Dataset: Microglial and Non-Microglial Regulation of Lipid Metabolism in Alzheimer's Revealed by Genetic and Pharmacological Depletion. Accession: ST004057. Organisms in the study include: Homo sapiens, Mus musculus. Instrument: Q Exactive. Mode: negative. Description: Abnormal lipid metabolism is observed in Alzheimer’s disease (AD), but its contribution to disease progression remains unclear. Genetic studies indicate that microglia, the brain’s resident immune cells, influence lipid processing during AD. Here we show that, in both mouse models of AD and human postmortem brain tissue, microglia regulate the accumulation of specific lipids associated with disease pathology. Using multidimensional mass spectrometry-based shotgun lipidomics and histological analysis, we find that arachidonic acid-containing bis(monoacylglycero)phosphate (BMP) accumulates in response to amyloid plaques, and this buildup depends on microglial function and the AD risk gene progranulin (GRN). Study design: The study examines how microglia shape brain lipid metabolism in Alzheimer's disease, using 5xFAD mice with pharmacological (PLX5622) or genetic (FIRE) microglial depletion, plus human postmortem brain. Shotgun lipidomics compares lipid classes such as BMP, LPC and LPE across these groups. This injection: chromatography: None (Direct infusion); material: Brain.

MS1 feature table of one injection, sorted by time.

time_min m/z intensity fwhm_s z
2.04 504.954 1.1e5 8 -
2.04 908.920 8.5e4 19 -
2.04 866.516 6.6e4 4 -
2.04 874.604 6.0e4 17 -
2.04 887.844 5.8e4 13 -
2.04 910.460 4.8e4 4 -
2.08 776.494 5.1e4 8 -
2.08 631.541 4.3e4 3 -
2.08 820.539 5.2e4 6 -
2.08 849.571 5.0e4 3 -
2.09 819.571 4.3e4 8 -
2.09 629.373 3.9e4 2 -
2.10 833.514 5.5e4 7 -
2.11 855.519 4.6e4 2 -
2.12 641.524 4.4e4 6 -
2.12 944.507 3.6e4 8 -
2.13 874.604 4.6e4 4 -
2.14 818.579 5.9e4 14 -
2.14 873.520 5.5e4 7 -
2.14 696.477 5.3e4 8 -
2.14 800.562 5.2e4 5 -
2.14 537.265 4.6e4 7 -
2.15 752.556 6.3e4 6 -
2.15 508.955 5.6e4 4 -
2.15 631.485 5.2e4 7 -
2.15 604.476 3.9e4 5 -
2.15 560.451 8.5e4 16 -
2.15 718.530 7.7e4 18 -
2.16 808.543 4.4e4 5 -
2.16 582.434 4.1e4 5 -
2.16 776.433 3.5e4 4 -
2.20 628.379 5.4e4 4 -
2.20 836.469 5.1e4 6 -
2.20 570.946 4.7e4 4 -
2.21 568.436 1.5e5 13 -
2.21 858.618 1.3e5 7 -
2.21 701.509 8.3e4 13 -
2.21 760.413 7.5e4 9 -
2.21 920.608 7.4e4 15 -
2.21 874.486 5.6e4 3 -
2.21 737.393 5.2e4 9 -
2.22 876.932 1.0e5 10 -
2.22 793.554 9.8e4 12 -
2.22 894.573 7.5e4 10 -
2.22 850.509 6.5e4 14 -
2.22 851.608 5.5e4 8 -
2.22 814.719 5.4e4 9 -
2.22 848.516 7.7e4 8 -
2.22 631.485 7.7e4 4 -
2.22 545.318 7.6e4 11 -
2.22 830.624 6.6e4 24 -
2.22 680.571 6.5e4 14 -
2.22 783.529 6.5e4 12 -
2.22 870.618 5.8e4 18 -
2.22 772.581 5.7e4 9 -
2.22 886.504 5.0e4 9 -
2.23 892.577 1.2e5 5 -
2.23 765.536 1.1e5 13 -
2.23 754.512 7.5e4 5 -
2.23 659.517 7.4e4 9 -
2.23 877.528 6.3e4 8 -
2.24 542.949 1.7e5 12 -
2.24 675.938 1.2e5 14 -
2.24 810.940 6.2e4 14 -
2.25 861.592 1.2e5 13 -
2.25 815.552 1.2e5 11 -
2.25 643.444 7.4e4 5 -
2.25 633.501 6.2e4 15 -
2.25 913.575 4.7e4 7 -
2.26 886.919 1.2e5 9 -
2.26 820.849 1.1e5 10 -
2.26 877.623 8.4e4 9 -
2.26 834.945 7.8e4 4 -
2.26 689.482 7.3e4 12 -
2.26 754.493 7.3e4 14 -
2.26 718.531 7.3e4 10 -
2.26 532.296 6.3e4 18 -
2.26 879.496 5.9e4 6 -
2.26 851.570 5.2e4 12 -
2.27 769.498 1.4e5 9 -
2.27 875.924 1.3e5 8 -
2.27 604.947 1.2e5 10 -
2.27 876.583 1.2e5 10 -
2.27 825.928 1.2e5 10 -
2.27 858.923 8.6e4 12 -
2.27 819.547 8.3e4 9 -
2.27 866.499 8.3e4 10 -
2.27 586.957 7.5e4 7 -
2.27 606.886 7.5e4 5 -
2.27 752.942 6.8e4 15 -
2.27 872.633 6.8e4 9 -
2.27 975.918 6.5e4 7 -
2.27 768.953 6.4e4 8 -
2.27 832.541 6.2e4 4 -
2.28 822.558 1.3e5 6 -
2.28 970.915 1.2e5 9 -
2.28 910.548 1.1e5 6 -
2.28 976.925 1.1e5 10 -
2.28 868.946 1.1e5 9 -
2.28 619.285 1.0e5 9 -
2.28 958.916 9.4e4 9 -
2.28 806.565 8.7e4 10 -
2.28 831.521 8.3e4 9 -
2.28 859.622 8.0e4 10 -
2.28 533.234 7.8e4 6 -
2.28 833.514 7.7e4 7 -
2.28 524.296 7.3e4 18 -
2.28 910.934 7.1e4 14 -
2.28 801.481 6.7e4 14 -
2.28 849.572 6.6e4 5 -
2.28 820.462 6.4e4 8 -
2.28 902.634 6.4e4 7 -
2.28 734.530 6.2e4 19 -
2.28 520.965 6.1e4 5 -
2.28 851.588 5.8e4 6 -
2.28 599.317 5.5e4 16 -
2.28 636.954 5.4e4 3 -
2.28 855.934 4.6e4 6 -
2.28 850.566 1.6e5 7 -
2.28 866.652 1.5e5 13 -
2.28 892.925 1.2e5 9 -
2.28 952.928 9.6e4 9 -
2.28 752.555 9.6e4 7 1
2.28 893.617 9.1e4 9 -
2.28 786.927 7.9e4 4 -
2.28 730.562 7.6e4 7 -
2.28 710.947 6.8e4 10 -
2.28 531.302 6.6e4 16 -
2.28 864.613 6.1e4 5 -
2.28 849.593 5.6e4 12 -
2.28 549.317 4.9e4 5 -
2.28 506.322 4.6e4 5 -
2.29 786.847 1.3e5 10 -
2.29 925.921 8.6e4 8 -
2.29 542.372 8.0e4 9 -
2.29 536.960 5.6e4 4 -
2.30 881.514 1.4e5 30 -
2.30 588.953 1.2e5 10 -
2.30 804.934 1.2e5 5 -
2.30 794.598 1.2e5 14 -
2.30 688.946 1.1e5 10 -
2.30 638.949 1.1e5 10 -
2.30 538.956 9.7e4 10 -
2.30 838.536 8.9e4 14 -
2.30 808.544 8.6e4 9 -
2.30 786.944 7.4e4 9 -
2.30 861.545 7.1e4 18 -
2.30 936.915 6.9e4 5 -
2.30 845.542 6.8e4 9 -
2.30 834.575 6.3e4 4 -
2.30 918.592 5.1e4 6 3
2.30 655.504 5.0e4 8 -
2.30 696.476 4.9e4 6 -
2.31 852.934 7.7e4 9 -
2.32 591.400 8.7e4 9 -
2.32 597.426 7.4e4 15 -
2.32 793.554 6.8e4 4 -
2.32 631.485 6.4e4 3 -
2.32 656.572 6.0e4 7 -
2.32 878.519 5.9e4 4 -
2.32 818.484 5.2e4 2 -
2.32 738.387 4.2e4 4 -
2.35 560.400 4.6e4 6 -
2.36 912.456 3.4e4 7 -
2.36 518.970 1.9e4 4 -
2.37 970.938 3.4e4 5 -
2.38 558.403 5.7e4 12 -
2.38 636.953 2.9e4 4 -
2.38 627.528 2.7e4 3 -
2.39 544.369 4.4e4 6 -
2.39 805.471 2.4e4 5 -
2.39 904.513 2.4e4 3 -
2.39 681.500 2.2e4 4 -
2.39 988.924 1.9e4 5 -
2.41 822.558 4.1e4 3 -
2.41 855.520 2.4e4 3 -
2.43 507.197 2.2e4 5 -
2.45 504.954 8.3e4 3 -
2.45 652.949 6.1e4 2 -
2.45 586.957 5.8e4 7 -
2.45 781.473 5.4e4 10 -
2.45 873.520 5.1e4 8 -
2.45 758.930 4.9e4 4 -
2.45 776.495 4.9e4 6 -
2.46 509.953 1.7e5 15 -
2.46 775.931 1.3e5 5 -
2.46 808.558 7.4e4 10 -
2.46 958.915 7.4e4 3 -
2.46 801.481 6.7e4 18 -
2.46 792.564 6.6e4 4 -
2.46 631.485 6.4e4 5 -
2.46 902.517 5.8e4 4 -
2.46 730.562 5.5e4 2 -
2.46 582.434 5.2e4 6 -
2.46 858.654 4.3e4 9 -
2.46 825.520 4.2e4 8 -
2.47 789.522 1.3e5 19 -
2.47 848.650 1.1e5 11 -
2.47 908.920 6.3e4 5 -
2.47 741.500 5.5e4 6 -
2.47 685.587 4.9e4 14 -
2.47 769.393 4.9e4 6 -
2.47 643.444 4.4e4 4 -
2.47 506.322 4.2e4 9 -
2.48 508.955 5.7e4 3 -
2.48 590.497 5.7e4 5 -
2.48 975.917 5.6e4 5 -
2.48 877.669 5.3e4 3 -
2.48 781.556 4.9e4 11 -
2.48 864.613 4.8e4 8 -
2.48 696.476 4.5e4 5 -
2.48 710.947 4.3e4 8 -
2.49 734.530 5.3e4 17 -
2.51 820.538 3.8e4 5 -
2.53 702.541 4.6e4 6 -
2.54 878.519 4.0e4 7 -
2.54 780.581 3.2e4 3 -
2.55 809.561 4.9e4 5 -
2.56 718.536 4.4e4 8 -
2.56 738.537 3.8e4 4 -
2.57 558.952 5.5e4 10 -
2.57 819.571 3.3e4 7 -
2.58 743.437 3.4e4 3 -
2.59 877.622 7.7e4 19 -
2.59 858.923 6.7e4 13 -
2.59 633.501 4.7e4 9 -
2.60 692.939 1.6e5 15 -
2.60 592.946 1.6e5 18 -
2.60 852.934 4.5e4 7 -
2.60 809.933 4.4e4 4 -
2.60 807.674 4.3e4 7 -
2.60 781.473 3.8e4 3 -
2.61 609.946 1.5e5 14 -
2.61 800.477 9.9e4 19 -
2.61 794.598 9.4e4 16 -
2.61 839.635 7.9e4 12 -
2.61 861.545 7.0e4 19 -
2.62 780.513 1.6e5 12 -
2.62 876.583 9.2e4 13 1
2.62 673.477 7.5e4 14 -
2.62 760.413 7.3e4 15 -
2.62 859.622 6.7e4 13 -
2.62 776.495 5.9e4 9 -
2.62 776.938 5.6e4 3 -
2.62 531.302 5.4e4 10 -
2.62 841.498 5.1e4 8 -
2.62 593.447 4.6e4 3 -
2.62 849.572 4.5e4 10 -
2.62 641.945 4.3e4 5 -
2.62 558.403 4.0e4 5 -
2.63 865.497 1.5e5 19 -
2.63 785.504 1.1e5 20 -
2.63 823.559 1.1e5 19 -
2.63 782.525 1.1e5 14 -
2.63 737.505 1.1e5 20 -
2.63 682.474 1.0e5 19 -
2.63 793.554 8.1e4 11 -
2.63 850.510 6.9e4 20 -
2.63 785.486 6.4e4 14 -
2.63 599.317 5.3e4 18 -
2.63 845.606 5.1e4 14 -
2.63 759.470 4.3e4 7 -
2.63 888.931 3.8e4 5 -
2.63 761.513 1.1e5 19 -
2.63 526.954 1.1e5 19 -
2.63 558.330 7.7e4 20 -
2.63 898.505 7.5e4 15 -
2.63 746.557 6.5e4 17 -
2.63 843.626 6.3e4 11 -
2.63 872.633 6.3e4 18 -
2.63 718.527 6.2e4 14 -
2.63 904.927 5.7e4 6 -
2.63 936.916 5.6e4 4 -
2.63 903.601 5.3e4 9 -
2.63 795.593 5.1e4 7 -
2.63 889.668 4.5e4 3 -
2.63 887.843 4.5e4 7 -
2.63 736.437 4.4e4 9 -
2.64 767.516 1.6e5 17 -
2.64 892.613 1.2e5 11 -
2.64 818.543 1.2e5 19 -
2.64 792.933 1.1e5 13 -
2.64 795.566 1.0e5 15 -
2.64 850.605 1.0e5 15 -
2.64 838.623 9.7e4 18 -
2.64 525.278 8.7e4 20 -
2.64 524.296 6.5e4 5 -
2.64 632.507 6.0e4 20 -
2.64 533.234 5.7e4 10 -
2.64 715.564 5.1e4 19 -
2.64 832.541 5.1e4 15 -
2.64 737.393 4.5e4 6 -
2.64 810.941 4.3e4 6 -
2.64 835.573 4.1e4 10 -
2.65 780.564 1.4e5 8 1
2.65 576.951 9.1e4 15 -
2.65 790.592 7.8e4 15 -
2.65 797.529 6.6e4 5 -
2.65 848.516 6.4e4 13 -
2.65 760.483 5.7e4 6 -
2.65 783.529 5.7e4 15 -
2.65 537.265 5.5e4 22 -
2.65 788.939 5.2e4 3 -
2.65 820.540 5.2e4 3 -
2.65 944.507 4.4e4 3 -
2.66 909.545 1.7e5 12 -
2.66 530.298 1.7e5 14 -
2.66 816.608 1.5e5 16 1
2.66 864.565 1.1e5 12 -
2.66 737.532 8.8e4 15 -
2.66 806.565 8.2e4 7 -
2.66 813.517 8.0e4 19 -
2.66 702.541 5.7e4 8 -
2.66 772.581 5.5e4 10 -
2.66 913.576 5.4e4 8 -
2.66 879.497 5.4e4 14 -
2.66 654.556 4.9e4 10 -
2.66 843.590 4.8e4 12 -
2.66 870.618 4.3e4 16 -
2.67 721.499 1.6e5 16 -
2.67 781.531 1.6e5 16 -
2.67 881.514 1.5e5 14 -
2.67 742.936 1.5e5 15 -
2.67 756.588 1.5e5 20 -
2.67 717.523 1.4e5 19 -
2.67 832.510 1.3e5 12 -
2.67 675.938 1.1e5 3 1
2.67 619.285 9.7e4 13 -
2.67 880.607 9.6e4 15 -
2.67 780.552 9.1e4 9 -
2.67 701.509 9.0e4 10 -
2.67 725.934 8.9e4 20 -
2.67 834.569 7.9e4 19 -
2.67 851.608 6.0e4 13 -
2.67 877.669 4.7e4 6 -
2.67 641.524 4.2e4 11 -
2.68 831.547 1.1e5 10 -
2.68 629.373 4.1e4 6 -
2.68 655.504 4.0e4 3 -
2.69 819.571 5.5e4 7 -
2.69 830.624 5.4e4 20 -
2.69 850.566 1.0e5 12 -
2.69 823.540 9.3e4 20 -
2.69 658.523 8.8e4 15 -
2.69 851.588 5.0e4 6 -
2.70 892.642 1.4e5 15 -
2.70 659.943 1.2e5 19 -
2.70 842.586 8.5e4 13 -
2.70 834.574 6.7e4 20 -
2.70 506.322 5.2e4 5 -
2.70 525.956 4.9e4 4 -
2.70 850.489 3.6e4 3 -
2.71 542.949 1.4e5 15 -
2.71 876.619 1.4e5 19 -
2.71 910.548 1.2e5 12 -
2.71 813.538 8.2e4 14 -
2.71 591.400 7.8e4 17 -
2.71 833.513 7.5e4 15 -
2.71 943.503 6.6e4 12 -
2.71 916.650 6.1e4 6 -
2.71 579.445 5.8e4 13 -
2.71 858.654 4.8e4 10 -
2.71 719.538 3.8e4 4 -
2.72 887.606 1.3e5 19 -
2.72 840.562 9.3e4 4 -
2.72 866.499 7.9e4 20 -
2.72 608.949 7.0e4 3 -
2.72 975.917 6.1e4 7 -
2.72 631.541 5.3e4 5 -
2.72 841.497 5.2e4 5 -
2.72 590.497 4.9e4 12 -
2.72 889.668 4.7e4 5 -
2.72 892.530 4.4e4 4 -
2.73 625.941 1.1e5 8 -
2.74 818.579 4.6e4 11 -
2.74 870.618 4.4e4 2 -
2.75 873.592 4.6e4 8 -
2.75 656.572 4.6e4 5 -
2.77 560.400 2.8e4 3 -
2.77 903.601 2.4e4 2 -
2.79 769.393 3.6e4 3 -
2.79 912.456 2.7e4 2 -
2.81 942.922 1.1e5 13 -
2.81 823.523 8.6e4 7 -
2.81 834.944 5.4e4 6 -
2.81 855.520 5.3e4 4 -
2.81 941.800 4.2e4 5 -
2.82 805.512 1.7e5 11 -
2.82 736.390 1.7e5 7 1
2.82 819.627 1.7e5 12 -
2.82 745.554 1.6e5 12 -
2.82 763.565 1.6e5 11 -
2.82 720.936 1.6e5 4 -
2.82 554.951 1.6e5 12 -
2.82 968.939 1.5e5 11 -
2.82 742.936 1.5e5 12 -
2.82 768.389 1.5e5 3 -
2.82 800.496 1.5e5 11 -
2.82 812.533 1.4e5 10 -
2.82 893.486 1.4e5 8 1
